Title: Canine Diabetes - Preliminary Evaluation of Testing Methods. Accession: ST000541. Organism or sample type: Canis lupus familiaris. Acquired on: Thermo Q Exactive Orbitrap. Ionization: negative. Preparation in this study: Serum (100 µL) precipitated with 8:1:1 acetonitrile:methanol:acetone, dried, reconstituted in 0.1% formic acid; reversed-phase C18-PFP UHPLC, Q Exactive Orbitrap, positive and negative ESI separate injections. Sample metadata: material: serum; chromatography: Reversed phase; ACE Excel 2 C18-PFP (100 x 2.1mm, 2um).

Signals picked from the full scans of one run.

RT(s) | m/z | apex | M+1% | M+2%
46 | 339.0735 | 1.5e5 | - | -
46 | 281.9529 | 1.4e5 | - | -
46 | 265.0738 | 1.3e5 | - | -
46 | 250.9934 | 1.3e5 | - | -
46 | 158.8923 | 1.1e5 | - | -
46 | 224.7619 | 1.1e5 | - | -
46 | 337.0580 | 1.0e5 | - | -
46 | 232.0145 | 6.0e5 | - | -
46 | 394.1155 | 5.4e5 | - | -
46 | 293.0678 | 5.1e5 | - | -
46 | 166.0178 | 4.7e5 | - | -
46 | 254.0141 | 4.2e5 | - | -
46 | 307.1146 | 1.9e5 | - | -
46 | 279.9553 | 1.7e5 | - | -
46 | 117.0363 | 1.7e5 | - | -
46 | 280.0305 | 1.6e5 | - | -
46 | 234.0664 | 1.5e5 | - | -
46 | 173.0676 | 1.4e5 | - | -
46 | 81.9778 | 1.4e5 | - | -
46 | 244.0273 | 1.3e5 | - | -
46 | 343.0889 | 1.2e5 | - | -
46 | 157.0618 | 1.2e5 | - | -
46 | 187.1198 | 1.1e5 | - | -
46 | 240.1182 | 1.0e5 | - | -
47 | 290.0059 | 5.3e5 | - | -
47 | 166.0344 | 4.9e5 | - | -
47 | 256.0128 | 4.0e5 | - | -
47 | 287.9908 | 4.0e5 | - | -
47 | 216.9540 | 3.0e5 | - | -
47 | 175.0850 | 1.7e5 | - | -
47 | 349.1836 | 1.4e5 | - | -
47 | 393.1194 | 1.2e5 | - | -
47 | 154.0202 | 1.2e5 | - | -
47 | 178.0292 | 1.1e5 | - | -
47 | 429.1244 | 9.4e4 | - | -
47 | 179.0198 | 5.7e5 | - | -
47 | 285.9934 | 4.0e5 | - | -
47 | 245.0428 | 3.6e5 | - | -
47 | 116.0464 | 2.9e5 | - | -
47 | 187.0188 | 2.7e5 | - | -
